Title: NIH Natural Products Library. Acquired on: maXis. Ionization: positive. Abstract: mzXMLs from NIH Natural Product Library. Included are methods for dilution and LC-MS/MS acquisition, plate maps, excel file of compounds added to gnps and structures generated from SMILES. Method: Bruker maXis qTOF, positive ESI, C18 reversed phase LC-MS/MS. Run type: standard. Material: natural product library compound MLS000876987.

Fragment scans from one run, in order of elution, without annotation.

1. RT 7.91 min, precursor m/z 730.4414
LARGE (above 30% of base peak): 728.495, 728.010, 727.482, 714.819, 685.534, 664.447, 498.273, 491.500, 322.856, 319.175, 315.220, 306.169, 304.149, 252.882, 237.004, 230.156, 226.948, 200.868, 175.011, 158.965, 154.074
MEDIUM (10-30%): 222.142

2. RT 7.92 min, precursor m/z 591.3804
LARGE (above 30% of base peak): 591.388, 479.261
MEDIUM (10-30%): 589.422, 588.296, 529.327, 515.376, 488.323, 480.266, 461.254, 368.142, 367.129, 349.136, 310.320, 252.888, 196.958
SMALL (below 10%): 588.491, 432.730, 375.125, 329.245, 305.167, 281.284, 229.801

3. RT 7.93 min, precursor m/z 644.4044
LARGE (above 30% of base peak): 642.426
MEDIUM (10-30%): 584.387, 256.136, 234.152, 201.133
SMALL (below 10%): 584.408, 535.322, 534.292, 532.291, 478.337, 478.312, 477.319, 472.282, 365.199, 318.074, 274.155, 262.152, 229.143, 229.120, 177.975, 174.070, 152.112

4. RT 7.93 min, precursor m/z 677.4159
LARGE (above 30% of base peak): 677.421, 675.460, 642.937, 617.401, 506.277, 449.217, 233.083
MEDIUM (10-30%): 643.423, 642.424, 641.879, 618.487, 618.421, 614.559, 591.128, 559.241, 505.284, 371.246, 261.084, 249.114, 207.064, 175.947, 129.989

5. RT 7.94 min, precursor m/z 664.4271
LARGE (above 30% of base peak): 664.432, 662.482, 661.467, 661.351, 628.666, 628.431, 620.905, 603.424, 602.411, 600.455, 495.270, 463.336, 441.819, 426.973, 402.874, 346.785, 283.265, 256.143, 226.960, 219.097, 196.132, 172.135

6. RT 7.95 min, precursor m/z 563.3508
LARGE (above 30% of base peak): 561.394, 561.286, 560.396, 501.390, 451.233, 448.266, 197.083, 179.070, 153.089, 151.072
MEDIUM (10-30%): 561.460, 503.343, 391.203, 357.148, 299.126, 198.086, 181.085, 180.072, 179.796, 162.071, 158.965, 153.909

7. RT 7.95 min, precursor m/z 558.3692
LARGE (above 30% of base peak): 558.376, 448.263, 446.255, 236.130
MEDIUM (10-30%): 555.989, 474.256, 447.265, 388.245, 336.149, 335.130, 334.127, 329.112, 289.041, 284.038, 237.137, 197.078, 195.019, 181.121, 179.071, 163.104, 133.069, 131.045

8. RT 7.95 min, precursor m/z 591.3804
LARGE (above 30% of base peak): 591.386, 479.263
MEDIUM (10-30%): 589.745, 589.424, 462.259, 366.011, 194.211, 184.894, 175.130
SMALL (below 10%): 588.832, 586.044, 560.809, 525.912, 517.312, 461.258, 405.183, 386.224, 380.185, 367.126, 362.213, 349.127, 270.949

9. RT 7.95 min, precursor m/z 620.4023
LARGE (above 30% of base peak): 618.417, 618.310, 617.470, 617.327, 583.801, 580.080, 577.338, 573.369, 497.381, 384.809, 372.140, 343.355, 289.176, 242.951, 240.954, 218.149, 216.146, 181.090, 180.039, 166.097, 149.134, 133.089

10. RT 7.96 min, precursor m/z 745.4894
LARGE (above 30% of base peak): 743.536, 742.532, 709.402, 686.482, 685.484, 583.926, 575.339, 574.318, 491.348, 379.235, 365.201, 351.286, 267.176, 265.328, 251.094, 249.159, 233.089, 214.125, 205.089, 179.074, 133.984, 127.092

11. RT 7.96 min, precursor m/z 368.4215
LARGE (above 30% of base peak): 364.323, 327.140, 325.335, 324.329, 321.127, 310.008, 281.137, 274.766, 235.123, 172.883, 123.081

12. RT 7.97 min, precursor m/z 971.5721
LARGE (above 30% of base peak): 898.521, 897.507
MEDIUM (10-30%): 916.547, 916.495, 915.495, 899.512, 896.504, 869.518, 860.446, 859.450, 859.403, 858.450, 857.449, 591.321
SMALL (below 10%): 953.592, 818.438, 514.333, 487.242, 373.282, 333.881, 211.062, 125.056
